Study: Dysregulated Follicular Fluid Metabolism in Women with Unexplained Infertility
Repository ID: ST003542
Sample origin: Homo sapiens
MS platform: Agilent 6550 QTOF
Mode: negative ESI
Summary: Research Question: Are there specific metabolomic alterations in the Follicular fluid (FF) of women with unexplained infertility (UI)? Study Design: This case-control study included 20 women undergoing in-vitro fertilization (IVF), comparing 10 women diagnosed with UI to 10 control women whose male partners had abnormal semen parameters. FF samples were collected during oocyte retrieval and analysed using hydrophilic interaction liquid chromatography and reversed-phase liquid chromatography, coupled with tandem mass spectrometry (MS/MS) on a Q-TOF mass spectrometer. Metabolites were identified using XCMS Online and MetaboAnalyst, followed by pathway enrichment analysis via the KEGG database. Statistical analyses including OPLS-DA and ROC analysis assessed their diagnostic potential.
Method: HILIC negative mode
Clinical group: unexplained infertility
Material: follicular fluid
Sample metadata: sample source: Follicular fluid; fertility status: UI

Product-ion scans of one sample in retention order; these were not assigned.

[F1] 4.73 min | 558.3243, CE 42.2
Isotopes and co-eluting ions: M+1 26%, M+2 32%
152.9887 = 44
162.9915 = 32
168.0400 = 44
224.0630 = 81
281.2395 = 102
282.2488 = 66
283.2599 = 999
284.2617 = 216

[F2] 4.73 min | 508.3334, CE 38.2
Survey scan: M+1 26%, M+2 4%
168.0381 = 157
169.0421 = 72
224.0639 = 143
224.9676 = 31
227.1952 = 56
238.0631 = 31
261.0101 = 41
266.9957 = 57
283.2164 = 49
283.2586 = 999
284.2639 = 301
285.2690 = 58
296.9881 = 32
322.9797 = 37
330.9510 = 50
340.9908 = 38
357.9915 = 42
380.2415 = 42
384.9810 = 33
389.9895 = 52
390.9672 = 72
401.9622 = 39
469.9812 = 35

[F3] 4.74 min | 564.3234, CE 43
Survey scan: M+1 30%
104.0131 = 50
130.9854 = 38
147.9873 = 59
152.9924 = 157
165.0127 = 32
168.0388 = 105
216.9849 = 32
224.0267 = 42
224.0646 = 268
247.0323 = 38
247.9801 = 39
255.9946 = 32
279.2279 = 999
280.2330 = 181
281.2429 = 756
282.2114 = 34
282.2454 = 231
283.2590 = 743
300.9848 = 30
342.9938 = 33
347.2141 = 35
376.9801 = 33

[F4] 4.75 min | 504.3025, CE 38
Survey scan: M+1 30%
119.0131 = 84
134.9804 = 56
152.9937 = 118
168.0398 = 79
170.0397 = 44
176.9706 = 42
194.0552 = 42
216.9960 = 49
224.0589 = 120
242.0772 = 72
242.0937 = 48
243.9822 = 46
259.9849 = 53
279.1705 = 50
279.2291 = 999
280.2283 = 242
281.2416 = 805
282.2489 = 174
283.2598 = 779
284.9779 = 40
370.9334 = 41
386.0785 = 45
433.9907 = 46
434.9922 = 49
435.9818 = 44
446.9760 = 42
450.3191 = 74
460.3025 = 41

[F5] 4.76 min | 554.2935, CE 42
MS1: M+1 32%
131.9327 = 35
148.9960 = 58
152.9917 = 45
168.0388 = 119
177.9891 = 40
215.0065 = 33
217.1047 = 42
224.0656 = 247
242.0735 = 45
269.2427 = 77
279.1937 = 65
279.2277 = 999
280.2316 = 258
281.2442 = 725
282.2457 = 195
283.2574 = 479
319.0189 = 30
329.2434 = 40
388.9742 = 49
476.9892 = 33
497.9931 = 42

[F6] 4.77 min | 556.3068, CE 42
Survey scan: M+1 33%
116.0677 = 33
144.9870 = 30
152.9929 = 137
168.0431 = 34
222.9938 = 43
224.0655 = 188
225.0694 = 48
238.0256 = 35
242.0749 = 45
253.2129 = 30
276.0039 = 31
279.2265 = 113
280.2319 = 56
281.2423 = 615
282.2469 = 190
283.2182 = 177
283.2587 = 999
284.2618 = 257
291.9869 = 58
334.9799 = 31
406.9698 = 41
539.2668 = 43

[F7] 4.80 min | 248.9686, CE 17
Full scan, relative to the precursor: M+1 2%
133.0079 = 38
136.0098 = 27
182.9822 = 27
190.9773 = 16
232.0628 = 7
248.9677 = 999

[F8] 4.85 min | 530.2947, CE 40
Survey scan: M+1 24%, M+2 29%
152.9910 = 34
224.0640 = 93
255.2286 = 999
256.2313 = 164

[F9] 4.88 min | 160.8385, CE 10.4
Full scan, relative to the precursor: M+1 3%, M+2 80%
116.0356 = 160
116.9940 = 130
118.0243 = 323
119.0094 = 114
119.0253 = 327
119.0415 = 216
140.9997 = 68
160.8385 = 999

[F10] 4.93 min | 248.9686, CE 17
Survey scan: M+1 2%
108.9859 = 8
115.0460 = 15
179.0239 = 14
202.0105 = 25
228.9859 = 19
230.9692 = 21
248.9676 = 999

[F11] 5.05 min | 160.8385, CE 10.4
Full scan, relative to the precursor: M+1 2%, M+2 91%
118.0289 = 547
119.0062 = 232
160.8381 = 999

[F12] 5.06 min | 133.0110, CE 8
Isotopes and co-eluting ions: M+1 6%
115.0002 = 999
117.0058 = 711
133.0093 = 759
